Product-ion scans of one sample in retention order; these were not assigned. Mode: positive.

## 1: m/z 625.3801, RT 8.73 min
strong (>30%): 264.272 520.513 616.374 616.871 617.385 623.029
medium (5-30%): 126.052 186.076 226.953 248.255 264.315 265.274 282.284 366.149 460.857 502.499 503.489 505.517 518.791 617.890 622.033 623.379

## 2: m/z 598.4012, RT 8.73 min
strong (>30%): 262.928 555.421 595.483 596.291 598.403
medium (5-30%): 200.954 267.954 308.913 351.179 421.857 488.843 506.347 518.814 538.785 539.067 545.462 557.121 595.528 595.562 595.902 596.651
weak (<5%): 231.196

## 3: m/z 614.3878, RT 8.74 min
strong (>30%): 138.057 168.068 169.072 186.077 204.089 264.274 366.145 502.504 520.512
medium (5-30%): 97.033 99.056 126.053 144.070 158.964 205.089 239.963 337.095 368.148 503.510 521.517 521.587 522.527

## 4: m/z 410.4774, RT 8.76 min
strong (>30%): 162.947 184.073 264.271 339.222 410.477
medium (5-30%): 136.932 154.939 163.027 164.953 180.958 198.976 216.990 236.241 248.146 260.160 262.141 265.275 294.680 335.248 357.245 363.256 371.770

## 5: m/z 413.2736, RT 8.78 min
strong (>30%): 163.020 184.075 222.994 256.268 264.274 308.906 339.227 341.724 362.264
medium (5-30%): 104.111 162.953 163.943 199.001 239.143 248.149 252.788 325.202 331.220 337.223 358.237 371.768 411.487

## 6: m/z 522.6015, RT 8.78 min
strong (>30%): 522.600
medium (5-30%): 104.111 132.925 139.113 177.117 178.122 230.933 248.949 262.909 270.321 294.892 298.921 322.870 334.265 374.109 387.272 401.994 419.253 433.268 434.848 476.370 520.583

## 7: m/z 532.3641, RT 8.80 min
strong (>30%): 532.368
medium (5-30%): 144.081 184.078 244.977 258.919 262.928 263.929 345.145 347.919 371.269 371.423 380.798 389.802 398.910 405.172 434.786 437.504 438.316 448.141 476.809 502.882 529.416

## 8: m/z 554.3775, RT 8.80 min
strong (>30%): 158.961 246.174 301.207 338.913 353.274 421.861 490.362 505.854 514.783 552.400 554.375
medium (5-30%): 265.960 271.120 330.890 352.900 381.303 479.354 493.227 504.365 550.951 551.391 552.368

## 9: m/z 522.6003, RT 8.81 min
strong (>30%): 522.600
medium (5-30%): 111.085 168.983 177.114 184.082 185.087 194.940 248.136 252.206 256.118 271.903 337.212 344.871 366.918 371.760 380.759 397.902 407.226 418.809 442.987 479.350 496.840

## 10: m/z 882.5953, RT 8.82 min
strong (>30%): 283.025 726.566 754.561 880.207 882.592
medium (5-30%): 184.100 226.955 286.988 340.300 404.928 460.344 505.344 581.493 612.820 736.542 741.292 744.079 795.176 816.491 818.594 832.686 879.523

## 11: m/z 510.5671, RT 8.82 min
strong (>30%): 254.287 510.563
medium (5-30%): 99.118 104.109 111.117 158.964 162.951 163.116 223.086 264.264 282.319 283.328 310.903 339.393 344.849 362.760 371.419 380.281 401.300 436.481 465.268 492.557

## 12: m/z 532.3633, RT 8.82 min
strong (>30%): 380.275 532.363
medium (5-30%): 188.102 224.244 226.958 262.925 264.285 329.251 339.228 340.223 355.800 360.153 371.258 371.373 371.776 371.879 389.292 390.773 399.293 491.372 529.393 530.727

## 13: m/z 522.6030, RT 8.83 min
strong (>30%): 522.597
medium (5-30%): 121.062 146.986 177.072 198.962 222.911 267.156 286.137 311.286 329.158 342.896 370.246 382.863 393.863 404.488 407.206 418.402 459.200 478.274 485.171 494.261 504.284

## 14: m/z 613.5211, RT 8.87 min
strong (>30%): 329.246 330.250
medium (5-30%): 104.103 209.081 270.969 312.959 330.141 331.254 332.108 345.211 353.192 370.261 394.223 402.804 407.210 459.205 496.818 541.315 553.383 557.398 569.244 611.368

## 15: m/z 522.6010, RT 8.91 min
strong (>30%): 522.601
medium (5-30%): 140.150 180.970 185.079 219.139 385.195 413.276 420.811 462.815 478.170 488.350 493.854
weak (<5%): 260.138 292.896 300.886 319.198 329.241 350.389 374.278 393.228 515.890 520.574

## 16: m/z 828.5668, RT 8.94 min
strong (>30%): 161.137 184.075 220.180 380.270 381.303 383.229 413.264 424.305 478.226 488.192 510.295 531.387 550.835 560.409 567.868 647.500 689.747 742.576 754.562 769.485 825.983 826.576

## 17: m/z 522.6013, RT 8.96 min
strong (>30%): 522.601
weak (<5%): 123.043 158.961 222.902 271.323 303.848 333.175 338.851 340.300 349.246 363.807 389.126 392.853 426.801 433.965 462.332 479.311 507.866 516.469 518.846 520.810 521.024

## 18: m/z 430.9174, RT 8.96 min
strong (>30%): 158.967 164.933 182.975 194.998 216.006 216.984 226.954 242.922 253.111 311.300 322.223 429.339
medium (5-30%): 90.978 300.894 304.185 310.296 344.841 373.162 373.335 400.212 406.162 428.295

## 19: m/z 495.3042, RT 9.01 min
strong (>30%): 158.962 226.952 495.305
medium (5-30%): 123.042 123.114 135.001 136.004 149.132 171.964 179.066 184.070 350.899 357.156 362.862 382.298 385.855 400.845 408.291 438.462 469.307 476.313 478.318

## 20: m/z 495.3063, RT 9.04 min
strong (>30%): 158.965 193.086 222.905 226.946 249.147 253.856 292.951 382.831 387.279 400.845 495.313
medium (5-30%): 138.133 258.282 268.172 269.288 375.152 381.306 414.832 478.530

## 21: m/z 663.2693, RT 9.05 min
strong (>30%): 565.248 621.314 622.324 644.309
medium (5-30%): 143.072 226.940 272.205 287.134 297.244 335.179 336.189 509.186 510.186 519.490 566.242 621.403 643.296 645.307 653.315 660.265 661.277 663.272

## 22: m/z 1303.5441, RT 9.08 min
strong (>30%): 1303.555
medium (5-30%): 104.109 366.151 383.295 664.779 681.386 683.239 683.427 683.687 684.838 687.346 687.455 754.550 784.538 794.592 894.560 1054.567 1194.096 1200.824 1240.568 1264.536 1288.206

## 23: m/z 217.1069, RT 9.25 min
strong (>30%): 135.100 200.433 201.412

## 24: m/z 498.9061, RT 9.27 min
strong (>30%): 132.016 158.965 226.952
medium (5-30%): 90.974 148.004 151.136 165.089 173.054 233.089 254.906 296.977 322.868 373.197 390.887 408.882 427.365 438.483 458.318 483.380 487.831 497.208 497.292

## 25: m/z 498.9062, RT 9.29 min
strong (>30%): 158.967 226.955
medium (5-30%): 122.875 170.064 197.083 227.973 230.000 251.092 254.757 264.269 278.902 280.919 285.068 294.953 300.868 313.199 322.888 390.867 394.373 401.850 423.236 433.289

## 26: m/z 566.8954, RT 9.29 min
strong (>30%): 158.964 226.953 228.957
medium (5-30%): 153.127 158.929 160.972 209.095 226.084 227.958 235.107 240.108 264.198 276.924 281.033 282.911 285.296 295.247 322.866 408.247 434.317 497.243 497.337

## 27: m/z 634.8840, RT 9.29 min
strong (>30%): 226.951
medium (5-30%): 147.003 150.135 158.966 197.978 229.973 239.088 245.045 270.982 294.943 306.274 359.156 362.930 368.036 383.895 438.499 460.365 495.443 545.458 546.532 575.381 576.355

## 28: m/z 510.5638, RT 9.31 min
strong (>30%): 492.553 510.563
medium (5-30%): 142.940 146.102 240.268 254.284 258.284 259.281 268.309 282.320 283.032 283.313 286.314 294.943 313.209 324.363 339.181 348.900 421.784 466.286 490.543 508.566

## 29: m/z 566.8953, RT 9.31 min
strong (>30%): 158.967 165.090 226.952
medium (5-30%): 109.100 158.909 184.070 227.009 227.952 253.067 269.157 298.031 390.853 412.856 433.177 462.811 506.562 529.782 534.852 544.129 563.598 564.364 565.310

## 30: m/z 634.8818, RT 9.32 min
strong (>30%): 226.953
medium (5-30%): 135.002 140.961 155.145 158.966 172.120 194.166 232.961 261.150 294.950 310.282 312.034 347.222 362.928 366.888 388.863 390.863 416.820 442.279 487.401 491.804 495.439

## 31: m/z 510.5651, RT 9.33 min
strong (>30%): 254.285 510.563
medium (5-30%): 123.041 142.088 142.942 171.025 239.972 255.283 259.280 262.867 262.905 283.325 287.323 298.925 371.277 378.878 390.832 392.782 462.820 492.553 493.549 494.151

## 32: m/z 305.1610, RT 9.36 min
strong (>30%): 91.056 132.989 162.989 212.245

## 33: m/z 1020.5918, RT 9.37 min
strong (>30%): 884.619 885.623
medium (5-30%): 104.107 405.280 487.427 542.487 618.410 620.579 770.503 782.543 808.628 811.596 818.624 860.165 884.766 885.221 886.641 892.133 893.745 933.140 974.561 1020.599

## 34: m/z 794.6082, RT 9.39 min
strong (>30%): 146.986 184.074 794.605
medium (5-30%): 185.076 195.006 332.220 430.914 441.298 503.878 573.483 595.795 600.512 606.558 611.550 725.567 733.508 734.520 735.532 736.532 737.539 792.539 792.589

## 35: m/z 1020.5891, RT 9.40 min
strong (>30%): 884.613 885.611
medium (5-30%): 287.097 353.169 542.844 608.888 661.566 697.526 710.478 726.546 729.801 751.572 805.784 821.240 863.179 885.369 886.621 887.648 906.462 906.596 907.601 952.345

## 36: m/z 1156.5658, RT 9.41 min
strong (>30%): 104.105 313.935 489.230 612.224 650.906 697.520 698.542 699.661 758.184 780.549 816.889 866.275 884.607 885.612 971.820 974.608 975.596 1042.595 1044.586 1062.707
medium (5-30%): 887.971 955.468

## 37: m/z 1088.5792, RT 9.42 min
strong (>30%): 104.107 884.614 885.619 906.591 952.601
medium (5-30%): 327.165 516.944 540.903 608.934 676.856 706.839 740.717 782.627 794.839 907.571 908.634 953.604 954.613 968.628 975.571 998.579 1023.761

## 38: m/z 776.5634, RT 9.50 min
strong (>30%): 184.074 361.277 387.291
medium (5-30%): 133.105 135.056 163.113 164.013 185.075 390.280 416.300 431.935 597.495 619.365 635.512 635.554 721.481 730.491 731.522 772.627 773.541 773.619 774.630

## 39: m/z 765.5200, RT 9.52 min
strong (>30%): 158.965 184.075 386.274 422.876 623.504 627.546 638.460 639.452 697.535 698.534 699.537 709.521 710.531 762.614
medium (5-30%): 126.001 185.078 298.928 307.980 563.542 623.886 627.774 642.484

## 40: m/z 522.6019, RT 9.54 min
strong (>30%): 522.601
medium (5-30%): 270.325
weak (<5%): 158.969 197.113 253.007 255.918 308.305 324.872 336.934 338.335 353.076 383.295 385.195 390.875 402.852 412.823 480.501 490.834 518.057 519.349 520.588 520.969

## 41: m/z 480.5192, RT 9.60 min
strong (>30%): 480.517
medium (5-30%): 123.089 140.961 148.932 189.012 210.935 228.237 230.934 242.293 252.265 256.271 257.269 261.130 264.268 298.852 301.152 375.287 413.163 427.797 435.375 449.288 477.278

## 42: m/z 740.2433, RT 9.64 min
strong (>30%): 226.951 699.219 700.220 701.214 738.560
medium (5-30%): 120.963 191.100 244.986 293.284 312.875 336.930 347.196 362.942 378.289 401.902 469.937 472.905 488.808 582.881 587.146 597.482 601.521

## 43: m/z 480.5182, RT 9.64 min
strong (>30%): 480.518
medium (5-30%): 123.039 162.943 164.943 228.229 232.925 240.922 242.281 254.287 256.272 298.075 300.886 322.902 335.146 357.160 365.197 397.359 414.268 441.292 478.562
weak (<5%): 214.258 242.005

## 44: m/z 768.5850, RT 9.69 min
strong (>30%): 184.075 226.953 627.550 697.529 709.522
medium (5-30%): 185.084 195.003 276.941 294.944 354.903 362.931 430.921 550.335 563.536 580.769 598.913 631.489 631.529 698.543 710.523 729.489 766.524

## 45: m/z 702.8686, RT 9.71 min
strong (>30%): 184.075 226.956
medium (5-30%): 91.052 121.097 158.967 164.007 249.162 294.945 312.265 313.262 337.276 338.286 339.294 362.261 362.927 398.280 438.302 459.418 520.338 560.524 563.524 700.505

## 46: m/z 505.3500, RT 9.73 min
strong (>30%): 121.101 129.069 146.991 150.127 164.933 177.175 202.138 204.938 222.914 228.000 240.926 301.210 318.213 370.890 392.849 403.288 437.238 437.362 463.809 478.540 503.453 503.520

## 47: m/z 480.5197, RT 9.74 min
strong (>30%): 480.517
medium (5-30%): 133.104 140.962 162.940 164.938 184.892 211.048 230.927 240.916 251.114 253.060 278.099 284.294 326.913 337.215 338.342 342.292 352.833 413.260 414.280 441.288 442.304

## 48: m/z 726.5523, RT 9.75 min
strong (>30%): 184.076 361.278 364.269 440.322 542.503 585.528 586.531 666.486 667.504 680.468 723.538 726.563
medium (5-30%): 113.131 120.968 279.266 299.294 339.289 362.281 465.955 543.497 587.543 666.588

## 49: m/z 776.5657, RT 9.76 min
strong (>30%): 146.984 184.074 185.079 226.958 361.274 597.483 635.558 721.488 774.545
medium (5-30%): 151.148 164.011 270.223 352.896 362.277 387.292 396.954 430.927 483.791 546.834 722.487 729.502 731.512

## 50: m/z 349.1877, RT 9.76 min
strong (>30%): 124.998 281.120 349.185
medium (5-30%): 151.116 164.943 165.053 184.073 219.044 264.272 287.151 318.202
weak (<5%): 214.025

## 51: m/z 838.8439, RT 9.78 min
strong (>30%): 184.075 226.957 294.946 362.930 430.917 566.900 768.595 770.517 835.633
medium (5-30%): 208.004 228.954 431.931 576.518 651.546 653.572 753.315 756.492 771.516 772.521 773.511 806.598 835.514

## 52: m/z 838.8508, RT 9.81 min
strong (>30%): 207.997 226.954 294.943 362.933 430.921 768.601 770.512
medium (5-30%): 146.983 158.959 163.072 184.078 382.321 389.382 469.312 498.909 652.557 655.860 721.470 750.417 772.529 835.592 835.672

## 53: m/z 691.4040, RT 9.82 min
strong (>30%): 691.407
medium (5-30%): 135.010 158.964 200.954 216.941 226.955 281.951 299.124 350.985 355.098 408.283 419.907 421.890 430.910 462.880 485.869 502.895 508.849 551.526 553.533 647.559 656.329

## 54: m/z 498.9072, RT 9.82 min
strong (>30%): 158.967 226.956
medium (5-30%): 90.984 227.954 230.930 253.136 282.322 286.316 290.300 294.936 322.859 323.875 325.159 329.100 338.133 339.302 367.181 412.848 479.529 480.553 496.316 496.550

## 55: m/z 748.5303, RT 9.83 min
strong (>30%): 164.009 184.076 361.277 705.493 748.530
medium (5-30%): 125.000 185.077 185.995 330.285 387.289 390.275 585.533 586.544 605.551 607.528 611.486 692.504 704.470 706.478 744.494 745.493 746.512

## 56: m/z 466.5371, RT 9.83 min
strong (>30%): 466.540
medium (5-30%): 121.104 129.991 135.003 193.085 214.261 226.952 240.923 242.285 254.062 313.879 330.195 335.183 463.265
weak (<5%): 120.998 270.317 329.256 352.941 405.220 424.342 463.111 464.328

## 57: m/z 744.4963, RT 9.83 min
strong (>30%): 184.075 200.956 336.931 744.497
medium (5-30%): 135.004 146.976 158.969 164.009 265.975 322.863 398.868 401.942 404.922 470.930 472.912 605.560 675.441 676.433 683.512 684.504 705.499 742.571

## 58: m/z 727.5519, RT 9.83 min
strong (>30%): 141.167 226.954 337.276 339.294 361.281 542.489 585.530 586.535 587.534 666.485 667.492 724.560
medium (5-30%): 94.072 184.077 362.290 365.273 388.251 390.273 534.852 682.481 685.454 725.573

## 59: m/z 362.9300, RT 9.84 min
strong (>30%): 158.964 163.085
medium (5-30%): 90.977 122.098 159.182 184.084 194.110 226.966 229.038 232.063 271.084 278.918 305.161 307.306 331.343 346.240 361.275

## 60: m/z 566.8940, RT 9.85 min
strong (>30%): 158.966 226.954
medium (5-30%): 159.077 181.077 200.949 227.048 227.958 278.151 279.271 285.289 292.940 298.987 300.889 362.938 400.367 419.257 466.548 501.370 518.370 532.833 564.411 565.367

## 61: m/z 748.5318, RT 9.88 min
strong (>30%): 164.011 184.075 611.550 703.475 705.493 744.499 748.535
medium (5-30%): 120.968 149.110 200.953 226.953 305.286 359.262 361.276 390.286 419.266 484.794 605.550 608.503 609.518 706.489 706.501

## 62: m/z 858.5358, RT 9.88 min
strong (>30%): 413.269 466.540 722.559 723.562
medium (5-30%): 260.022 352.904 378.932 447.899 467.548 468.540 472.908 522.620 547.346 641.299 655.804 666.715 711.768 724.569 744.521 792.610 795.518 856.598

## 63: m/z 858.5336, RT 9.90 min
strong (>30%): 413.272 722.561
medium (5-30%): 158.969 208.001 263.167 296.055 414.278 414.341 424.289 466.539 467.546 469.373 498.920 511.226 647.898 679.282 709.953 723.553 725.576 729.499 744.490 792.591

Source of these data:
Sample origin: Homo sapiens
MS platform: maXis
Clinical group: cystic fibrosis
Method: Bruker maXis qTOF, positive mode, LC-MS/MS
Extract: ethyl acetate then methanol
Material: sputum
Data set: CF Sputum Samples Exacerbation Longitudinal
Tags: cystic fibrosis, sputum
